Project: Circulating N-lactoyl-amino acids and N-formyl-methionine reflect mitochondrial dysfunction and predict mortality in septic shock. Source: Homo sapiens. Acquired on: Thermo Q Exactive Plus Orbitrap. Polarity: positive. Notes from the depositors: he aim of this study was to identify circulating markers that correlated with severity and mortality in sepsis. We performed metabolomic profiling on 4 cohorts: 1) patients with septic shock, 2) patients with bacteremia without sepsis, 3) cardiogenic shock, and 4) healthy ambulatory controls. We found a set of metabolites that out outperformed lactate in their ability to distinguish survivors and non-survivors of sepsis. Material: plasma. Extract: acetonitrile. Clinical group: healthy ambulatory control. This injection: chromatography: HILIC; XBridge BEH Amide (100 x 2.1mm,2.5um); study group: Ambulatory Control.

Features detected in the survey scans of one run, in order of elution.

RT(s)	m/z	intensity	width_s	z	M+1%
227	102.066	5.0e4	11	-	-
227	483.343	4.3e4	5	-	-
227	81.053	3.1e4	39	-	-
228	254.220	4.5e5	7	-	-
228	286.140	3.2e5	7	-	-
228	85.028	2.9e5	5	-	-
228	244.066	2.0e5	7	-	-
228	256.224	1.7e5	6	-	-
228	184.061	1.3e5	5	-	-
228	317.056	8.2e4	20	-	-
228	187.097	7.0e4	11	-	-
228	430.295	6.7e4	10	-	-
228	182.081	6.3e4	15	-	-
228	633.255	6.1e4	6	-	-
228	166.050	5.1e4	10	-	-
228	210.076	4.9e4	5	-	-
228	243.069	4.8e4	6	-	-
228	285.124	4.1e4	30	-	-
228	247.168	4.1e4	9	-	-
228	759.572	3.7e4	11	-	-
228	188.071	3.6e4	5	-	-
228	324.147	3.3e4	11	-	-
228	171.113	3.1e4	36	-	-
230	180.102	2.9e5	7	1	13
230	299.139	2.3e5	12	1	19
230	337.143	2.1e5	12	1	12
230	302.196	1.2e5	7	-	-
230	408.180	9.2e4	9	-	-
230	157.076	8.6e4	7	-	-
230	189.069	4.5e4	7	-	-
230	239.106	4.3e4	17	-	-
230	202.050	4.1e4	7	-	-
230	226.107	3.9e4	31	-	-
230	178.036	3.6e4	38	-	-
230	205.097	3.4e4	7	-	-
230	97.029	3.0e4	6	-	-
231	100.112	6.0e5	9	1	8
231	100.022	5.4e5	9	-	-
231	316.087	2.0e5	7	-	-
231	266.139	1.8e5	7	-	-
231	112.039	1.5e5	5	-	-
231	212.113	1.4e5	6	-	-
231	221.092	8.9e4	11	-	-
231	118.065	8.8e4	7	-	-
231	180.087	7.8e4	10	-	-
231	277.209	6.3e4	7	-	-
231	231.134	5.5e4	5	-	-
231	194.103	5.4e4	16	-	-
231	145.050	4.9e4	7	-	-
231	312.155	4.8e4	12	-	-
231	315.090	4.7e4	5	-	-
231	266.106	4.4e4	34	-	-
231	372.738	3.3e4	11	-	-
231	383.147	3.3e4	7	-	-
231	158.067	3.2e4	6	-	-
231	256.119	3.1e4	7	-	-
232	137.046	5.8e5	6	1	5
232	279.090	5.4e5	7	1	14
232	82.945	3.7e5	14	-	-
232	162.055	3.5e5	5	-	-
232	257.226	3.2e5	5	1	22
232	104.071	2.7e5	27	-	-
232	300.057	2.2e5	5	-	-
232	298.115	2.0e5	5	-	-
232	89.035	1.4e5	12	-	-
232	203.082	1.3e5	9	-	-
232	271.075	1.3e5	6	-	-
232	166.072	1.2e5	6	-	-
232	206.118	1.1e5	7	-	-
232	256.821	1.1e5	13	-	-
232	269.088	1.0e5	5	-	-
232	179.037	9.3e4	5	-	-
232	98.919	8.7e4	14	-	-
232	343.006	8.5e4	7	-	-
232	162.022	8.4e4	5	-	-
232	254.824	7.8e4	14	-	-
232	345.003	7.0e4	9	-	-
232	188.092	6.8e4	9	-	-
232	249.021	6.5e4	5	-	-
232	251.075	5.9e4	6	-	-
232	123.085	5.6e4	7	-	-
232	176.074	5.2e4	12	-	-
232	198.051	5.1e4	10	-	-
232	720.020	4.9e4	10	-	-
232	105.001	4.9e4	7	-	-
232	316.777	4.8e4	13	-	-
232	312.782	4.8e4	10	-	-
232	716.025	4.7e4	8	-	-
232	222.076	4.3e4	6	-	-
232	250.988	4.1e4	11	-	-
232	341.009	4.0e4	7	-	-
232	178.053	3.7e4	7	-	-
232	201.051	3.3e4	10	-	-
232	330.753	3.2e4	10	-	-
232	139.025	3.2e4	25	-	-
232	201.123	3.1e4	5	-	-
233	80.948	9.3e5	13	-	-
233	217.068	2.7e5	5	-	-
233	96.922	2.5e5	14	-	-
233	75.055	2.1e5	53	-	-
233	198.862	1.5e5	13	-	-
233	196.865	1.4e5	11	-	-
233	173.129	1.1e5	9	-	-
233	170.081	9.1e4	9	-	-
233	172.072	7.9e4	24	-	-
233	140.904	7.7e4	11	-	-
233	112.896	7.5e4	13	-	-
233	314.779	6.5e4	13	-	-
233	718.022	6.4e4	9	-	-
233	223.088	6.3e4	5	-	-
233	258.818	5.3e4	13	-	-
233	535.288	5.0e4	5	-	-
233	200.859	4.7e4	11	-	-
233	272.795	4.4e4	13	-	-
233	214.836	3.9e4	13	-	-
233	212.839	3.2e4	9	-	-
233	722.978	2.9e4	6	-	-
235	134.027	1.8e5	6	-	-
235	138.907	1.1e5	11	-	-
235	88.022	8.2e4	6	-	-
235	364.142	5.7e4	22	-	-
235	189.991	5.6e4	6	-	-
235	254.139	4.4e4	6	-	-
235	347.961	4.2e4	6	-	-
235	291.070	3.8e4	6	-	-
235	274.165	3.5e4	6	-	-
235	349.958	3.3e4	5	-	-
235	116.053	3.1e4	6	-	-
236	162.058	7.3e5	9	1	8
236	145.032	5.3e5	9	1	8
236	184.058	1.1e5	6	-	-
236	206.022	1.0e5	6	-	-
236	173.165	9.4e4	5	-	-
236	282.181	5.1e4	5	-	-
236	313.101	4.3e4	10	-	-
236	263.981	4.1e4	5	-	-
236	99.026	3.2e4	8	-	-
236	352.916	3.1e4	5	-	-
237	234.070	9.5e4	9	-	-
237	174.998	7.8e4	9	-	-
237	300.181	6.0e4	11	-	-
237	136.048	4.6e4	9	-	-
237	168.077	4.4e4	25	-	-
237	236.186	3.6e4	5	-	-
237	294.957	3.2e4	6	-	-
237	290.160	3.0e4	6	-	-
238	174.113	1.4e5	6	-	-
238	275.106	7.3e4	8	-	-
238	297.089	3.2e4	6	-	-
240	107.967	4.5e4	6	-	-
241	307.020	3.1e5	5	-	-
241	104.992	2.7e5	14	-	-
241	73.076	1.7e5	7	-	-
241	160.133	1.4e5	7	-	-
241	533.091	1.3e5	9	-	-
241	185.165	5.5e4	4	-	-
241	462.197	5.5e4	6	-	-
241	128.954	5.2e4	5	-	-
241	195.088	3.2e4	5	-	-
242	118.065	1.1e6	4	-	-
242	146.118	6.9e5	12	-	-
242	265.035	3.6e5	8	-	-
242	80.050	3.6e5	44	-	-
242	188.060	3.6e5	7	-	-
242	199.001	3.4e5	14	-	-
242	380.256	2.2e5	12	1	19
242	200.997	1.4e5	21	-	-
242	144.102	1.1e5	6	-	-
242	491.106	9.4e4	6	-	-
242	136.062	7.2e4	21	-	-
242	157.975	6.3e4	11	-	-
242	213.160	6.1e4	10	-	-
242	228.232	5.3e4	21	-	-
242	155.045	4.6e4	6	-	-
243	157.076	4.2e5	8	-	-
243	143.073	4.0e5	4	-	-
243	160.076	3.7e5	9	-	-
243	175.086	3.2e5	7	-	-
243	338.150	3.2e5	6	-	-
243	190.098	2.6e5	8	-	-
243	142.065	2.2e5	7	-	-
243	158.084	1.9e5	7	-	-
243	221.092	1.7e5	11	-	-
243	173.071	1.2e5	12	-	-
243	177.103	1.2e5	9	-	-
243	201.065	1.1e5	6	-	-
243	263.150	9.9e4	5	-	-
243	395.195	9.4e4	24	-	-
243	478.197	8.9e4	20	-	-
243	93.022	4.6e4	42	-	-
243	334.137	3.4e4	13	-	-
243	104.107	3.1e4	5	-	-
245	206.095	1.0e6	7	-	-
245	170.060	7.7e5	5	1	10
245	475.133	7.4e5	8	1	21
245	117.057	5.4e5	7	-	-
245	701.204	5.3e5	7	1	43
245	679.223	4.4e5	7	1	41
245	453.150	3.6e5	6	-	-
245	115.054	3.5e5	5	-	-
245	189.068	3.3e5	7	-	-
245	291.031	3.1e5	10	-	-
245	219.076	2.3e5	6	-	-
245	74.024	2.0e5	8	-	-
245	218.092	1.8e5	8	-	-
245	228.076	1.7e5	7	-	-
245	203.081	1.6e5	8	-	-
245	360.132	1.5e5	5	-	-
245	176.128	1.3e5	8	-	-
245	99.067	1.1e5	36	-	-
245	235.071	9.7e4	7	-	-
245	244.050	9.5e4	8	-	-
245	927.274	9.5e4	4	-	-
245	447.142	9.0e4	6	-	-
245	467.152	7.7e4	7	-	-
245	162.113	7.0e4	17	-	-
245	145.076	7.0e4	9	-	-
245	89.071	6.8e4	66	-	-
245	89.038	6.4e4	7	-	-
245	782.566	6.0e4	19	-	-
245	679.724	6.0e4	5	-	-
245	151.087	5.9e4	8	-	-
245	317.161	4.7e4	9	-	-
246	307.115	1.4e5	7	-	-
246	375.086	1.1e5	5	-	-
246	399.133	1.0e5	5	-	-
246	314.148	9.5e4	14	-	-
246	463.086	9.4e4	8	-	-
246	288.086	9.2e4	13	-	-
246	134.118	7.9e4	35	-	-
246	142.061	6.5e4	9	-	-
246	760.582	6.1e4	15	-	-
246	378.240	5.8e4	12	-	-
246	312.155	5.7e4	15	-	-
246	115.095	4.8e4	30	-	-
247	167.084	9.9e5	6	-	-
247	86.096	9.9e5	8	1	8
247	91.054	8.8e5	8	1	8
247	190.086	7.0e5	6	-	-
247	144.102	3.8e5	7	-	-
247	121.078	3.8e5	7	-	-
247	77.038	3.4e5	5	-	-
247	207.112	2.9e5	6	-	-
247	359.112	2.3e5	8	-	-
247	102.046	1.9e5	6	-	-
247	158.117	1.7e5	10	-	-
247	105.070	1.6e5	6	-	-
247	148.076	1.6e5	6	-	-
247	164.074	1.5e5	7	-	-
247	119.073	1.4e5	6	-	-
247	205.131	1.3e5	8	-	-
247	104.062	1.3e5	6	-	-
247	758.569	1.1e5	18	1	44
247	128.107	1.1e5	10	-	-
247	111.092	9.4e4	73	-	-
247	147.121	8.9e4	6	-	-
247	583.255	7.5e4	11	-	-
247	116.082	6.5e4	52	-	-
247	402.238	5.9e4	14	-	-
247	112.087	5.6e4	18	-	-
247	119.086	5.6e4	52	-	-
247	87.055	4.7e4	39	-	-
247	130.097	4.6e4	12	-	-
247	457.161	4.4e4	20	-	-
248	94.065	7.0e5	6	-	-
248	253.056	6.4e5	7	1	17
248	136.076	4.5e5	7	-	-
248	192.105	3.8e5	7	-	-
248	477.213	2.4e5	9	1	24
248	93.070	2.0e5	8	-	-
248	175.079	1.9e5	6	-	-
248	121.065	1.5e5	7	-	-
248	479.127	1.5e5	6	-	-
248	163.086	1.2e5	7	-	-
248	71.049	1.1e5	5	-	-
248	358.115	7.4e4	6	-	-
248	263.139	6.8e4	6	-	-
248	158.080	6.2e4	8	-	-
248	123.084	6.1e4	25	-	-
248	98.096	4.1e4	19	-	-
248	787.603	4.0e4	18	-	-
249	220.064	5.2e5	7	-	-
249	247.048	4.1e5	6	-	-
249	85.028	3.2e5	7	-	-
249	242.046	3.1e5	5	-	-
249	234.167	2.7e5	5	-	-
249	130.050	2.5e5	8	-	-
249	436.122	2.3e5	8	1	24
249	281.113	1.5e5	3	-	-
249	174.055	1.2e5	10	-	-
249	173.081	9.9e4	6	-	-
249	175.119	9.4e4	12	-	-
249	279.084	8.7e4	3	-	-
249	662.193	6.6e4	6	-	-
249	101.035	5.3e4	22	-	-
250	173.092	2.4e5	6	-	-
250	80.948	2.1e5	6	-	-
250	257.155	1.8e5	5	-	-
250	138.013	1.8e5	8	-	-
250	397.111	1.6e5	7	-	-
250	226.082	1.5e5	8	-	-
250	333.078	1.5e5	10	-	-
250	202.107	1.4e5	10	-	-
250	135.003	1.3e5	12	-	-
250	296.149	1.2e5	9	-	-
250	166.013	1.2e5	8	-	-
250	226.024	1.2e5	6	-	-
250	154.061	1.1e5	6	-	-
250	307.020	1.1e5	7	-	-
250	161.038	9.2e4	6	-	-
250	214.143	8.0e4	8	-	-
250	260.075	7.7e4	6	-	-
250	494.080	7.7e4	6	-	-
250	440.116	7.0e4	6	-	-
250	455.069	6.5e4	5	-	-
250	290.035	5.7e4	6	-	-
250	159.076	5.1e4	15	-	-
250	217.107	5.0e4	18	-	-
252	203.139	1.7e5	6	-	-
252	268.009	1.2e5	8	-	-
252	233.150	5.2e4	7	-	-
252	270.006	4.3e4	8	-	-
253	132.152	2.1e5	5	-	-
253	194.103	4.6e4	26	-	-
253	170.064	4.2e4	14	-	-
254	337.142	1.9e5	20	-	-
254	363.126	1.5e5	6	-	-
254	173.129	1.5e5	8	-	-
254	361.166	1.2e5	8	-	-
254	117.114	1.0e5	12	-	-
254	326.146	9.7e4	9	-	-
254	786.599	8.0e4	19	-	-
254	223.021	6.0e4	7	-	-
254	221.111	5.2e4	24	-	-
254	325.967	4.6e4	6	-	-
254	213.160	3.6e4	24	-	-
254	128.046	3.5e4	13	-	-
255	115.087	5.1e5	4	1	14
255	294.154	3.0e5	12	-	-
255	87.093	2.9e5	6	-	-
255	329.142	2.7e5	6	-	-
255	234.024	2.2e5	7	-	-
255	154.084	1.2e5	5	-	-
255	188.092	1.2e5	8	-	-
255	82.945	1.1e5	31	-	-
255	75.031	1.0e5	6	-	-
255	248.043	9.6e4	6	-	-
255	408.180	9.2e4	19	-	-
255	341.098	8.7e4	5	-	-
255	153.090	8.0e4	10	-	-
255	192.089	7.8e4	11	-	-
255	291.983	7.1e4	6	-	-
255	236.021	7.0e4	7	-	-
255	402.137	6.1e4	6	-	-
255	73.028	4.9e4	7	-	-
255	293.980	4.9e4	5	-	-
255	250.038	4.5e4	7	-	-
255	128.933	3.3e4	11	-	-
255	810.598	3.3e4	5	-	-
255	366.158	3.3e4	16	-	-
256	191.081	4.7e5	8	-	-
256	366.187	2.6e5	6	-	-
256	242.052	5.9e4	5	-	-
256	455.121	5.9e4	12	-	-
256	162.055	5.6e4	8	-	-
256	138.066	5.2e4	23	-	-
257	273.048	9.2e5	7	1	8
257	176.029	6.2e5	5	-	-
257	133.099	6.0e5	5	-	-
257	80.948	3.2e5	30	-	-
257	181.046	2.8e5	4	-	-
257	217.068	1.5e5	12	-	-
257	90.055	1.1e5	8	-	-
257	103.050	1.1e5	8	-	-
257	137.082	9.6e4	7	-	-
257	97.076	8.1e4	13	-	-
257	371.032	7.7e4	7	-	-
257	286.115	5.7e4	10	-	-
257	93.065	5.6e4	10	-	-
257	70.065	4.7e4	16	-	-
257	266.106	4.5e4	28	-	-
259	94.065	1.0e6	4	1	7
259	114.066	8.0e5	27	-	-
259	187.058	6.2e5	6	-	-
259	283.033	4.9e5	6	1	9
259	157.061	1.4e5	7	-	-
259	192.102	1.2e5	7	-	-
259	132.066	1.1e5	8	-	-
259	255.123	1.1e5	5	-	-
259	213.063	8.2e4	12	-	-
259	200.092	6.2e4	5	-	-
259	203.032	5.9e4	4	-	-
259	224.064	5.1e4	5	-	-
259	295.158	4.5e4	12	-	-
259	147.581	4.3e4	7	-	-
259	209.129	4.3e4	6	-	-
259	422.195	4.2e4	16	-	-
259	174.112	4.0e4	18	-	-
259	268.056	3.4e4	5	-	-
259	103.062	3.4e4	6	-	-
